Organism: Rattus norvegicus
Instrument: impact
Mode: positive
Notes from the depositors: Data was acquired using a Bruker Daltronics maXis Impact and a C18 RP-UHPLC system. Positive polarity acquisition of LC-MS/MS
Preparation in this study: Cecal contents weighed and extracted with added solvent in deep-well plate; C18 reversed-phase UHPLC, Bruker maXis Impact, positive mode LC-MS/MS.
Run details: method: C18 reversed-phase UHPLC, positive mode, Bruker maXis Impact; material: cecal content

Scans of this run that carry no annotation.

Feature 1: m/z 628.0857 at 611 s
50-100% | 117.087; 175.129; 410.247; 447.283; 505.325
20-50% | 81.029; 389.242; 563.361; 565.344; 621.403

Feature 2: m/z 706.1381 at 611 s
50-100% | 99.078; 115.072; 117.088; 133.083; 157.121; 175.128; 702.776; 703.114
20-50% | 233.168; 703.447

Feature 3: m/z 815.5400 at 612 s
50-100% | 815.541
5-20% | 117.088; 175.128; 186.121; 389.241; 447.280; 505.321; 563.360; 621.403; 679.442

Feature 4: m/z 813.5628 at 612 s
50-100% | 117.087; 175.128; 389.240; 447.280; 505.323; 563.365; 621.398; 679.442
20-50% | 157.116; 737.482

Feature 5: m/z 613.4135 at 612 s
50-100% | 117.088; 157.119; 175.129; 331.198; 389.243; 417.750; 447.283; 505.321; 521.322; 563.362

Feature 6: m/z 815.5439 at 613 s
50-100% | 815.544
5-20% | 117.087; 389.243; 447.283; 505.324; 563.363; 621.405; 679.441
0-5% | 175.129; 186.119

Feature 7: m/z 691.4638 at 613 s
50-100% | 87.041; 89.057; 99.079; 117.089; 133.082; 157.120; 190.897; 688.111; 688.444; 688.778

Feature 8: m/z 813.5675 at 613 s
50-100% | 117.089; 157.100; 175.129; 233.169; 389.243; 447.282; 505.323; 563.365; 621.404; 679.444

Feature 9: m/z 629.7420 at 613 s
50-100% | 629.742
5-20% | 117.088; 355.063; 389.241; 447.280; 468.288; 505.324; 563.363
0-5% | 391.219; 410.253

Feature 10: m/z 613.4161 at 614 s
50-100% | 117.088; 175.129; 389.241; 447.282; 463.281; 504.314; 505.325; 521.315; 563.363
20-50% | 405.235

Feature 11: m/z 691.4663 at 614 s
50-100% | 87.042; 117.089; 175.132; 447.283; 688.107; 688.448
20-50% | 99.077; 157.119; 177.111; 190.897

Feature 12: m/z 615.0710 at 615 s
50-100% | 615.070
5-20% | 117.089; 389.244; 447.284; 505.328; 563.373
0-5% | 99.079; 175.130; 313.192; 463.275

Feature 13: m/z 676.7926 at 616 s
50-100% | 99.079; 117.088; 133.085; 157.120; 175.130; 447.286; 449.265; 673.771
20-50% | 115.073; 673.444

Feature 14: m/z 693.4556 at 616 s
50-100% | 693.453
5-20% | 117.089; 157.120; 175.130; 190.898; 418.246; 447.286; 505.322; 563.367; 679.446

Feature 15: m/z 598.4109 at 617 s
50-100% | 108.082; 117.089; 157.121; 395.246; 419.252; 447.288; 448.290; 535.342; 563.376; 595.387

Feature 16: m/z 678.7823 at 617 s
50-100% | 678.778
5-20% | 117.088; 133.083; 175.129; 389.243; 396.238; 447.287; 505.328; 563.367; 675.941

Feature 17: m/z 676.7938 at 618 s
50-100% | 89.058; 99.079; 117.089; 133.084; 157.120; 175.130; 621.410
20-50% | 505.329; 673.439; 673.776

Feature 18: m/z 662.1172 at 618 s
50-100% | 99.080; 117.088; 157.120; 175.132; 405.237; 419.256; 447.286; 505.328; 658.765; 659.105

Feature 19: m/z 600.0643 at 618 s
50-100% | 600.062
5-20% | 389.243; 447.290; 505.330; 593.377
0-5% | 99.078; 361.212; 424.262; 477.293; 563.363

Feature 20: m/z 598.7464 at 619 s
50-100% | 117.089; 157.116; 389.246; 447.284; 482.306; 505.329; 535.326
20-50% | 115.073; 419.256; 593.380

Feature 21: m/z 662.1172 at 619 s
50-100% | 117.089; 157.123; 175.131; 447.284; 505.324
20-50% | 99.078; 419.257; 433.270; 491.310; 651.416

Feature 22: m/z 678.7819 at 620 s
50-100% | 678.779
5-20% | 117.089; 157.120; 389.246; 425.259; 429.276; 447.284; 505.332; 563.369; 621.408

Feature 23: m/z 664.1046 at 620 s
50-100% | 664.103
5-20% | 99.078; 115.073; 117.089; 133.082; 175.130; 389.245; 432.261; 505.328; 563.364

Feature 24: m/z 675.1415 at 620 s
50-100% | 117.088; 672.766; 673.100; 673.436
20-50% | 133.083; 157.121; 175.130; 389.245; 505.329; 563.368

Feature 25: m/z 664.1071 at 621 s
50-100% | 664.105
5-20% | 99.078; 117.090; 133.084; 175.130; 389.240; 447.284; 490.303; 505.329; 621.415

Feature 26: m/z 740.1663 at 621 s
50-100% | 117.088; 175.130; 737.144; 737.487
20-50% | 99.080; 115.075; 133.085; 177.110; 736.476; 736.815

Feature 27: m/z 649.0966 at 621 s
50-100% | 649.094
0-5% | 117.088; 157.120; 175.130; 313.195; 433.269; 447.288; 563.367; 607.395; 647.421

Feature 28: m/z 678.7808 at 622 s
50-100% | 678.780
5-20% | 87.043; 99.079; 117.089; 173.096; 389.245; 425.259; 447.284; 505.328; 653.404

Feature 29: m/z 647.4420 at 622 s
50-100% | 117.088; 389.246; 447.286; 563.368
20-50% | 87.043; 115.074; 157.118; 175.130; 177.108; 505.325

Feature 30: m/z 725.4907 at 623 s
50-100% | 87.042; 99.080; 117.089; 133.084; 157.118; 175.130; 722.139; 722.468; 722.811
20-50% | 115.073

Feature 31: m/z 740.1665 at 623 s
50-100% | 117.089; 133.085; 175.131; 736.473; 736.805; 737.138; 737.488
20-50% | 99.078; 115.073; 157.119

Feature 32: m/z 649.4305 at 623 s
50-100% | 649.429
5-20% | 115.072; 117.089; 389.245; 391.223; 410.259; 447.285; 505.331; 563.368; 621.411

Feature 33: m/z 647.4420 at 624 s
50-100% | 117.089; 175.129; 389.243; 447.288; 505.322; 563.365; 565.350; 621.409
20-50% | 391.222; 497.315

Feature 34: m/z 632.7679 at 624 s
50-100% | 87.043; 115.074; 117.089; 175.129; 389.243; 447.285; 505.327; 621.407; 629.748
20-50% | 133.083

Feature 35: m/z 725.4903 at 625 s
50-100% | 87.043; 117.089; 175.130; 721.795; 722.135; 722.469
20-50% | 99.078; 133.085; 157.120; 722.806

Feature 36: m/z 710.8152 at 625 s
50-100% | 99.079; 117.088; 133.084; 175.130; 707.456; 707.793; 708.131
20-50% | 177.110; 468.292; 477.295

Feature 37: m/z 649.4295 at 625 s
50-100% | 649.428
5-20% | 117.089; 175.128; 233.171; 389.245; 447.283; 505.323; 507.303; 563.366; 621.405

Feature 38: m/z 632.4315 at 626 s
50-100% | 117.088; 175.130; 389.245; 405.238; 447.286; 505.327; 521.321; 563.364; 621.412
20-50% | 446.276

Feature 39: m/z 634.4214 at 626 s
50-100% | 634.418
5-20% | 117.089; 175.130; 389.243; 447.285; 505.327
0-5% | 133.083; 405.240; 409.262; 621.407

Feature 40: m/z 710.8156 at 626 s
50-100% | 99.079; 115.074; 117.088; 133.084; 157.120; 175.129; 707.456; 707.793
20-50% | 87.043; 708.454

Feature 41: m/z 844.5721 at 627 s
50-100% | 844.571
5-20% | 117.088; 157.102; 389.246; 447.286; 505.327; 563.368; 621.406; 679.448; 737.495

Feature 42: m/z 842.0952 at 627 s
50-100% | 117.088; 175.130; 233.171; 389.245; 447.285; 505.327; 563.367; 621.408; 679.447; 737.490

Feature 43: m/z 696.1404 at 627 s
50-100% | 117.090; 175.130; 693.120
20-50% | 87.042; 99.077; 115.072; 133.083; 157.121; 692.785; 693.459

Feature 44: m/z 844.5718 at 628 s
50-100% | 844.571
5-20% | 117.089; 186.121; 389.244; 447.287; 505.327; 563.364; 621.408; 679.445
0-5% | 737.490

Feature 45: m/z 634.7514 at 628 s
50-100% | 634.751
5-20% | 117.088; 388.239; 389.244; 417.259; 446.279; 447.284; 463.281; 505.326
0-5% | 521.320

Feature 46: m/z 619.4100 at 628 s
50-100% | 619.409
20-50% | 539.996
5-20% | 117.088; 447.288; 475.988; 477.983; 505.325; 558.008
0-5% | 413.969; 419.252

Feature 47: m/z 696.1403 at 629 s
50-100% | 87.041; 99.079; 117.088; 133.083; 157.119; 175.131; 693.121
20-50% | 115.073; 447.283; 679.450

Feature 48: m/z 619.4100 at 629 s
50-100% | 619.408
20-50% | 539.998
5-20% | 117.089; 447.283; 477.982; 558.007
0-5% | 389.244; 393.963; 475.984; 505.327

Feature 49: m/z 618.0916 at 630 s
50-100% | 539.998
20-50% | 117.090; 157.121; 175.130; 389.247; 447.287; 477.979; 505.327; 558.002; 615.570

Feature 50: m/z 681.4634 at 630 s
50-100% | 117.088; 678.442; 678.776; 679.445
20-50% | 99.078; 157.120; 175.129; 190.899; 477.295; 651.422

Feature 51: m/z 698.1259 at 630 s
50-100% | 698.125
5-20% | 99.078; 117.088; 133.083; 447.285; 505.325
0-5% | 115.074; 175.130; 389.247; 679.443

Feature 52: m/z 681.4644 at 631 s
50-100% | 99.078; 115.073; 117.089; 175.128; 447.287; 651.420; 678.105; 678.441; 678.780; 679.443

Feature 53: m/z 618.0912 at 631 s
50-100% | 539.998
20-50% | 117.089; 389.245; 419.254; 447.284; 477.976; 505.327; 535.333; 563.365; 615.568

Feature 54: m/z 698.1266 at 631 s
50-100% | 698.124
5-20% | 117.088; 133.086; 175.129; 389.243; 447.285; 491.310; 505.327
0-5% | 454.277; 461.280

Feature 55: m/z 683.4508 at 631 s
50-100% | 683.449
5-20% | 115.072; 117.089; 175.130; 190.898
0-5% | 89.058; 99.079; 491.309; 621.415; 679.451

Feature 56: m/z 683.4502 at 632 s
50-100% | 683.449
5-20% | 117.089; 133.083; 175.130; 432.262; 447.281
0-5% | 177.107; 490.309; 505.323; 563.370

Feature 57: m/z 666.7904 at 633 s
50-100% | 117.089; 663.430; 663.771; 664.098
20-50% | 157.119; 175.129; 419.255; 447.284; 535.341; 664.432

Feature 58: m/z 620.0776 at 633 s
50-100% | 620.076
20-50% | 539.997
5-20% | 117.088; 389.246; 393.962; 447.283; 475.990; 477.983; 505.328; 558.007

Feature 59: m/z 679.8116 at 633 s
50-100% | 117.089; 175.129; 447.282; 677.432; 677.773
20-50% | 133.083; 432.265; 505.326; 563.367; 678.109

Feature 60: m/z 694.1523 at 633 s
50-100% | 692.112; 692.448
20-50% | 99.077; 117.088; 175.130; 190.898; 505.322; 563.364; 621.407; 679.449

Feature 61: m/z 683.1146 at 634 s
50-100% | 683.114
5-20% | 117.088
0-5% | 157.120; 175.130; 233.172; 389.246; 447.286; 505.328; 621.407; 679.448

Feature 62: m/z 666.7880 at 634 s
50-100% | 99.078; 117.088; 157.118; 233.171; 447.284; 505.325; 621.402; 663.426; 663.767; 664.097

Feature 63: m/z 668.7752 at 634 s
50-100% | 668.773
5-20% | 87.042; 99.078; 117.088; 175.130; 447.287
0-5% | 157.119; 381.230; 505.323; 621.403

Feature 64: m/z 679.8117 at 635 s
50-100% | 117.088; 133.083; 175.130; 447.286; 505.325; 677.437; 677.772; 678.104
20-50% | 389.247; 563.365

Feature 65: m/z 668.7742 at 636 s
50-100% | 668.773
5-20% | 117.089; 157.120; 175.130; 389.242; 439.268; 447.284; 505.324; 563.366; 621.403

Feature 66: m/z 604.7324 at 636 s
50-100% | 604.732
5-20% | 505.323; 563.361
0-5% | 117.086; 175.130; 389.244; 433.266; 447.285; 491.310; 549.348

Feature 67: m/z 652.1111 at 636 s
50-100% | 117.089; 175.130; 446.277; 505.328; 637.398; 648.756; 649.096; 649.426
20-50% | 389.247; 447.283

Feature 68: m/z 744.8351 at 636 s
50-100% | 117.089; 157.117; 741.477; 741.816
20-50% | 87.042; 133.083; 175.132; 177.108; 741.154; 742.147

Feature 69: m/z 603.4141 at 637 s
50-100% | 389.244; 402.253; 433.269; 447.284; 467.297; 505.329; 549.351
20-50% | 175.130; 563.367; 601.528

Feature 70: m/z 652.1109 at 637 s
50-100% | 99.078; 115.073; 117.089; 157.120; 447.285; 463.280; 505.323; 563.373; 621.406; 649.090

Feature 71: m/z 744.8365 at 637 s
50-100% | 99.078; 117.089; 741.470; 741.810
20-50% | 108.083; 115.072; 133.084; 157.120; 175.130; 741.140

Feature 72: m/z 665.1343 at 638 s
50-100% | 117.088; 175.129; 389.244; 447.285; 505.323; 563.364; 621.407
20-50% | 233.171; 623.390; 663.094

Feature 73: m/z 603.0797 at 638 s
50-100% | 117.088; 175.130; 342.215; 389.244; 433.263; 447.287; 489.316; 491.305; 505.324; 549.349

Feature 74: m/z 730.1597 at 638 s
50-100% | 117.088; 175.130; 726.470; 726.809; 727.140; 727.476
20-50% | 87.042; 89.058; 99.076; 403.246

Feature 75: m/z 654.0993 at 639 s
50-100% | 654.097
5-20% | 117.089; 175.130; 389.244; 405.239; 447.285; 505.324; 563.366
0-5% | 133.082; 388.239

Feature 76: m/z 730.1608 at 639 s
50-100% | 99.079; 117.089; 133.083; 157.119; 175.130; 177.111; 726.800; 727.134; 727.469
20-50% | 726.463

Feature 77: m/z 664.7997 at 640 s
50-100% | 117.088; 175.130; 389.247; 447.285; 505.326; 563.360; 621.408; 662.757; 663.093
20-50% | 233.171

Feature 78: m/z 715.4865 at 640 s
50-100% | 117.089; 712.130; 712.460; 712.800
20-50% | 133.083; 157.120; 175.129; 417.256; 446.278; 713.130

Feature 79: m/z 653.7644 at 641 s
50-100% | 653.763
5-20% | 447.285
0-5% | 117.089; 175.130; 388.237; 389.242; 405.239; 446.278; 505.325; 563.365

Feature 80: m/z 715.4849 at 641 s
50-100% | 117.089; 157.119; 175.131; 712.128; 712.462; 712.801
20-50% | 99.078; 133.082; 417.255; 681.427

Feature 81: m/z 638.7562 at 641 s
50-100% | 638.753
5-20% | 117.088; 419.254; 447.281; 505.328
0-5% | 175.128; 186.121; 389.245; 477.296; 621.404

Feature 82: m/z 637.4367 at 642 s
50-100% | 117.088; 175.130; 419.253; 447.283; 477.292; 505.328; 563.367; 621.405; 634.419; 635.405

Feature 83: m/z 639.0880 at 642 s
50-100% | 639.087
5-20% | 117.088; 389.243; 447.280
0-5% | 419.254; 424.270; 505.323; 563.365; 593.379; 621.405

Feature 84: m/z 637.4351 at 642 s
50-100% | 117.087; 175.130; 389.244; 419.250; 447.282; 505.325; 563.368; 621.407
20-50% | 409.262; 477.296

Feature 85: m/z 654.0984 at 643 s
50-100% | 654.097
5-20% | 389.244; 417.258; 446.277; 447.284; 475.296; 504.319; 505.324
0-5% | 463.280; 563.360

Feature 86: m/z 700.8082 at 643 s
50-100% | 175.129; 697.450; 697.789; 698.124; 698.452
20-50% | 99.079; 117.088; 157.119; 361.213; 424.263

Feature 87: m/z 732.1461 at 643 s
50-100% | 732.145
5-20% | 99.078; 115.072; 117.088; 447.281; 505.314; 563.353; 621.399; 679.447
0-5% | 697.421

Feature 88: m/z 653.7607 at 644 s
50-100% | 653.762
5-20% | 117.088; 175.129; 389.244; 447.283
0-5% | 463.280; 505.325; 563.365; 621.402; 637.401

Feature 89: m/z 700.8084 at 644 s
50-100% | 117.087; 697.453; 697.788
20-50% | 89.058; 115.074; 133.083; 175.129; 424.261; 698.121; 698.454

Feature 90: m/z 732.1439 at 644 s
50-100% | 732.144
5-20% | 117.088; 157.119; 175.129; 447.272; 476.284; 505.320; 563.361; 621.398; 679.442

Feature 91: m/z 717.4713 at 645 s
50-100% | 717.469
5-20% | 115.074; 117.089; 396.233; 447.285; 512.314; 621.408
0-5% | 175.128; 454.271; 711.436

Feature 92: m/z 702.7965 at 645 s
50-100% | 702.794
5-20% | 99.077; 117.088; 175.128
0-5% | 133.083; 157.118; 447.284; 461.281; 475.293; 679.448

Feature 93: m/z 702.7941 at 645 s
50-100% | 702.794
5-20% | 117.088; 175.128; 389.241; 447.284; 505.330
0-5% | 99.078; 133.083; 157.120; 491.309

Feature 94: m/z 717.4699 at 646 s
50-100% | 717.468
5-20% | 117.089; 447.284; 483.295
0-5% | 99.078; 389.243; 505.324; 512.310; 563.370; 621.404

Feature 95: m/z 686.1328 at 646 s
50-100% | 683.109; 683.440
20-50% | 117.088; 175.130; 190.898; 419.253; 682.773
5-20% | 157.118; 535.333; 683.785

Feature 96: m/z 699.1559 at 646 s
50-100% | 99.078; 115.072; 117.089; 175.129; 233.168; 447.282; 621.409; 679.448; 697.114; 697.449

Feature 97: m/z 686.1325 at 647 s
50-100% | 117.088; 175.129; 190.898; 682.776; 683.114; 683.446
20-50% | 99.078; 157.118; 419.250; 683.780

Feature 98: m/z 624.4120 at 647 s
50-100% | 622.016; 624.410
5-20% | 539.994
0-5% | 117.088; 447.284; 455.976; 477.975; 558.002; 563.366; 621.406

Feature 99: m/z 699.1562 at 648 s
50-100% | 117.087; 175.128; 389.241; 403.240; 432.261; 447.282; 505.324; 696.783; 697.116; 697.450

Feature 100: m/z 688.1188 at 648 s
50-100% | 688.118
5-20% | 117.088; 190.898; 447.284
0-5% | 99.078; 157.119; 175.129; 389.242; 439.272; 621.401

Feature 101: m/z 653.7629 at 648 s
50-100% | 653.762
5-20% | 117.087; 447.278
0-5% | 313.194; 380.738; 405.240; 446.280; 505.323; 563.368; 621.407

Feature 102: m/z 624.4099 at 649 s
50-100% | 622.014; 624.411
5-20% | 539.994
0-5% | 117.088; 389.243; 447.285; 477.979; 505.321; 563.367; 621.405

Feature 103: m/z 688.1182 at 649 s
50-100% | 688.117
5-20% | 117.087; 190.898; 447.284
0-5% | 99.078; 175.130; 389.242; 410.256; 505.321; 679.446

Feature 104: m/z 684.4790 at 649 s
50-100% | 117.088; 157.118; 175.128; 389.242; 447.282; 621.402; 679.444; 681.423; 682.436; 682.778

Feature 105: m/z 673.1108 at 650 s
50-100% | 673.107
5-20% | 117.087
0-5% | 108.084; 115.073; 157.120; 175.130; 447.283; 463.279; 563.362; 621.402

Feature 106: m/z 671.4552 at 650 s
50-100% | 117.088; 668.100; 668.435; 668.774
20-50% | 99.077; 175.128; 447.283; 504.315; 505.322; 621.405

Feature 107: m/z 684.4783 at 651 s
50-100% | 117.087; 175.128; 389.241; 409.258; 439.271; 447.280; 468.287; 563.366; 679.444; 682.433

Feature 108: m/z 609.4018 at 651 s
50-100% | 609.400
5-20% | 389.241; 447.284; 467.298; 505.323
0-5% | 117.088; 313.191; 409.257; 438.280; 563.364

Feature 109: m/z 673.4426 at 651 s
50-100% | 673.442
5-20% | 157.120; 389.240; 405.235; 446.276; 447.281
0-5% | 117.088; 417.255; 505.325; 563.365

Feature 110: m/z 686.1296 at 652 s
50-100% | 117.087; 175.129; 447.282; 505.322; 563.361; 621.403; 679.444
20-50% | 389.240; 438.276; 681.420

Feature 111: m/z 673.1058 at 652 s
50-100% | 673.106
5-20% | 117.087
0-5% | 157.119; 175.129; 389.242; 446.280; 447.279; 463.278; 505.324; 621.403

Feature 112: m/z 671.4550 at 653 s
50-100% | 117.088; 175.128; 389.241; 405.237; 446.276; 447.282; 504.314; 505.325; 563.357; 621.404

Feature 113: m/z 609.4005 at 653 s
50-100% | 609.400
5-20% | 389.241; 447.284; 505.323
0-5% | 117.087; 175.130; 331.201; 380.238; 409.258; 563.361

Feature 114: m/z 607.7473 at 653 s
50-100% | 389.242; 438.278; 447.282; 505.322; 563.365
20-50% | 117.089; 313.190; 331.201; 380.236; 467.294

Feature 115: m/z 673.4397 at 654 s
50-100% | 673.440
5-20% | 389.242; 447.283; 505.322
0-5% | 117.087; 359.214; 388.233; 417.253; 563.364; 621.399

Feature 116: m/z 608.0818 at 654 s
50-100% | 117.088; 389.243; 447.281; 505.322
20-50% | 313.192; 380.238; 409.257; 438.280; 467.296; 563.361

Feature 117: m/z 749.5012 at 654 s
50-100% | 99.078; 117.087; 133.083; 175.128; 447.279; 745.804; 746.149; 746.479
20-50% | 115.072; 746.821

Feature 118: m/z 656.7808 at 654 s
50-100% | 117.089; 175.127; 409.256; 419.252; 447.283; 505.326; 621.406; 653.423; 653.759; 654.094
